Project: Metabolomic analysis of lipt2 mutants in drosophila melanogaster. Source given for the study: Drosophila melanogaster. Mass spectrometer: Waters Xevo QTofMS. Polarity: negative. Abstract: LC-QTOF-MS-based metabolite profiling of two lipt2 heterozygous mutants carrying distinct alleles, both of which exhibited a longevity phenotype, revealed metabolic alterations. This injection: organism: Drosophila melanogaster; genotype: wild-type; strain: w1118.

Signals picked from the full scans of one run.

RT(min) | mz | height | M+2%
15.28 | 786.530 | 1.9e2 | -
15.28 | 773.526 | 3.3e1 | -
15.28 | 862.561 | 2.7e1 | -
15.28 | 91.004 | 1.8e1 | -
15.30 | 256.237 | 4.3e1 | -
15.30 | 772.518 | 2.1e1 | -
15.31 | 199.173 | 4.3e1 | -
15.31 | 284.270 | 3.4e1 | -
15.31 | 281.250 | 3.3e1 | -
15.32 | 631.492 | 3.3e1 | -
15.34 | 812.542 | 4.1e1 | -
15.34 | 799.521 | 1.6e1 | -
15.35 | 367.355 | 3.8e1 | -
15.35 | 142.019 | 3.0e1 | -
15.36 | 748.508 | 1.0e2 | -
15.36 | 762.533 | 9.5e1 | -
15.36 | 507.348 | 8.4e1 | -
15.36 | 491.360 | 2.1e1 | -
15.37 | 737.502 | 6.7e1 | -
15.37 | 543.421 | 4.6e1 | -
15.37 | 493.365 | 3.8e1 | -
15.37 | 838.548 | 2.1e1 | -
15.38 | 824.547 | 3.0e1 | -
15.39 | 754.460 | 1.9e1 | -
15.41 | 686.479 | 3.3e2 | 10
15.41 | 788.547 | 2.6e2 | 14
15.43 | 774.537 | 1.9e2 | -
15.46 | 712.493 | 6.3e2 | -
15.46 | 814.563 | 2.2e2 | -
15.48 | 800.546 | 2.1e2 | -
15.50 | 459.337 | 2.5e1 | -
15.50 | 256.234 | 2.2e1 | -
15.51 | 281.253 | 1.9e1 | -
15.52 | 119.035 | 3.4e1 | -
15.52 | 700.495 | 1.8e1 | -
15.53 | 738.510 | 1.0e3 | 13
15.53 | 840.581 | 2.4e2 | -
15.53 | 826.566 | 1.7e2 | 20
15.55 | 806.503 | 2.6e1 | -
15.57 | 101.933 | 1.9e1 | -
15.58 | 100.934 | 2.8e2 | -
15.58 | 130.945 | 2.2e2 | -
15.58 | 523.437 | 2.1e2 | -
15.58 | 509.422 | 1.1e2 | -
15.59 | 459.328 | 3.6e1 | -
15.60 | 776.553 | 1.2e2 | -
15.60 | 756.478 | 1.9e1 | -
15.62 | 688.498 | 2.9e2 | -
15.62 | 844.538 | 2.4e1 | -
15.63 | 790.562 | 1.4e2 | -
15.63 | 279.235 | 3.4e1 | -
15.64 | 199.169 | 4.2e1 | -
15.64 | 281.248 | 2.2e1 | -
15.65 | 572.462 | 1.7e1 | -
15.66 | 782.494 | 2.7e1 | -
15.67 | 583.477 | 1.9e1 | -
15.69 | 714.510 | 4.0e2 | -
15.69 | 816.580 | 1.8e2 | 16
15.69 | 802.560 | 1.7e2 | 12
15.69 | 870.541 | 2.1e1 | -
15.72 | 842.601 | 1.2e2 | -
15.73 | 740.525 | 7.0e2 | 14
15.74 | 828.576 | 1.1e2 | 14
15.76 | 808.499 | 3.0e1 | -
15.77 | 808.520 | 2.9e1 | -
15.77 | 609.464 | 1.6e1 | -
15.79 | 281.252 | 2.7e1 | -
15.80 | 830.597 | 1.7e1 | -
15.81 | 199.169 | 4.6e1 | -
15.81 | 180.971 | 1.7e1 | -
15.83 | 670.524 | 1.8e1 | -
15.83 | 669.530 | 1.7e1 | -
15.84 | 697.518 | 5.2e1 | 45
15.84 | 284.267 | 3.6e1 | -
15.84 | 800.577 | 1.7e1 | -
15.85 | 279.233 | 6.2e1 | -
15.85 | 459.325 | 3.4e1 | -
15.85 | 505.333 | 1.7e1 | -
15.86 | 697.533 | 3.9e1 | -
15.86 | 248.960 | 2.9e1 | -
15.86 | 725.522 | 2.0e1 | -
15.86 | 128.003 | 1.6e1 | -
15.87 | 101.935 | 3.0e1 | -
15.87 | 465.343 | 2.3e1 | -
15.88 | 101.931 | 2.6e1 | -
15.90 | 91.003 | 2.0e1 | -
15.90 | 451.346 | 1.7e1 | -
15.91 | 459.332 | 3.4e1 | -
15.94 | 716.525 | 1.5e2 | -
15.94 | 818.588 | 5.8e1 | -
15.94 | 717.547 | 5.4e1 | -
15.94 | 128.006 | 2.3e1 | -
15.95 | 804.586 | 4.3e1 | -
15.95 | 256.234 | 2.9e1 | -
15.98 | 743.554 | 6.0e1 | -
15.98 | 844.620 | 2.9e1 | -
15.99 | 743.546 | 5.7e1 | -
16.00 | 199.170 | 4.6e1 | -
16.01 | 830.598 | 2.4e1 | 25
16.01 | 684.538 | 2.1e1 | -
16.04 | 711.539 | 4.5e1 | -
16.04 | 726.540 | 2.4e1 | -
16.08 | 223.023 | 2.3e1 | -
16.08 | 91.002 | 1.6e1 | -
16.09 | 128.951 | 2.2e1 | -
16.13 | 255.233 | 1.8e2 | -
16.13 | 248.961 | 2.9e1 | -
16.14 | 316.948 | 1.8e1 | -
16.16 | 279.232 | 7.0e1 | -
16.16 | 180.974 | 2.4e1 | -
16.18 | 199.172 | 5.3e1 | -
16.18 | 128.945 | 2.0e1 | -
16.19 | 281.250 | 3.7e1 | -
16.19 | 209.003 | 2.6e1 | -
16.27 | 128.950 | 2.0e1 | -
16.32 | 728.551 | 3.6e1 | -
16.32 | 256.240 | 3.6e1 | -
16.32 | 91.001 | 1.8e1 | -
16.37 | 281.250 | 3.7e1 | -
16.39 | 112.985 | 3.8e2 | -
16.39 | 248.961 | 3.1e1 | -
16.41 | 316.956 | 2.0e1 | -
16.43 | 119.036 | 3.1e1 | -
16.46 | 527.458 | 6.7e1 | -
16.46 | 223.023 | 2.6e1 | -
16.46 | 209.005 | 2.6e1 | -
16.47 | 283.265 | 2.5e2 | -
16.47 | 128.005 | 2.1e1 | -
16.48 | 91.004 | 1.9e1 | -
16.48 | 128.950 | 1.8e1 | -
16.48 | 280.233 | 1.7e1 | -
16.48 | 591.281 | 1.7e1 | -
16.49 | 459.331 | 2.8e1 | -
16.49 | 89.027 | 2.5e1 | -
16.50 | 180.972 | 1.9e1 | -
16.50 | 639.530 | 1.6e1 | -
16.54 | 99.006 | 3.2e1 | -
16.54 | 91.000 | 2.2e1 | -
16.56 | 281.248 | 4.4e1 | -
16.58 | 199.171 | 5.3e1 | -
16.61 | 284.268 | 5.2e1 | -
16.63 | 256.237 | 3.9e1 | -
16.67 | 89.023 | 3.0e1 | -
16.68 | 119.034 | 4.2e1 | -
16.68 | 125.040 | 2.9e1 | -
16.68 | 102.956 | 2.5e1 | -
16.69 | 100.933 | 4.8e2 | -
16.69 | 130.944 | 4.0e2 | -
16.69 | 101.932 | 7.1e1 | -
16.69 | 194.989 | 4.2e1 | -
16.69 | 125.045 | 2.9e1 | -
16.69 | 98.942 | 2.1e1 | -
16.69 | 111.029 | 1.7e1 | -
16.70 | 141.016 | 4.8e3 | -
16.70 | 127.001 | 1.4e3 | -
16.70 | 305.024 | 4.6e2 | -
16.70 | 141.225 | 4.1e2 | -
16.70 | 59.014 | 4.0e2 | -
16.70 | 387.028 | 2.7e2 | -
16.70 | 142.023 | 2.6e2 | -
16.70 | 209.005 | 1.8e2 | -
16.70 | 373.013 | 1.8e2 | -
16.70 | 469.031 | 1.3e2 | -
16.70 | 276.995 | 8.9e1 | -
16.70 | 537.019 | 8.4e1 | -
16.70 | 358.997 | 7.4e1 | -
16.70 | 143.022 | 5.4e1 | -
16.70 | 619.027 | 5.0e1 | -
16.70 | 116.973 | 2.8e1 | -
16.71 | 223.021 | 2.9e2 | -
16.71 | 320.998 | 7.5e1 | -
16.72 | 156.991 | 3.4e2 | -
16.74 | 142.975 | 1.1e2 | -
16.74 | 128.958 | 4.0e1 | -
16.76 | 201.025 | 1.2e2 | -
16.76 | 299.006 | 9.8e1 | -
16.76 | 284.993 | 6.8e1 | -
16.76 | 458.958 | 1.8e1 | -
16.77 | 217.003 | 1.6e3 | -
16.77 | 220.997 | 5.1e1 | -
16.77 | 174.957 | 4.1e1 | -
16.77 | 456.995 | 4.1e1 | -
16.77 | 442.980 | 2.8e1 | -
16.77 | 359.015 | 2.2e1 | -
16.78 | 202.987 | 7.0e2 | -
16.78 | 360.979 | 2.1e2 | -
16.78 | 188.972 | 1.8e2 | -
16.78 | 346.965 | 6.7e1 | -
16.78 | 518.967 | 6.6e1 | -
16.78 | 532.985 | 6.5e1 | -
16.78 | 174.960 | 3.8e1 | -
16.78 | 547.957 | 2.4e1 | -
16.78 | 533.946 | 2.1e1 | -
16.79 | 389.967 | 7.8e1 | -
16.79 | 504.951 | 2.6e1 | -
16.79 | 332.945 | 2.0e1 | -
16.83 | 231.980 | 3.3e2 | -
16.83 | 217.966 | 1.6e2 | -
16.83 | 173.973 | 8.1e1 | -
16.83 | 361.941 | 3.4e1 | -
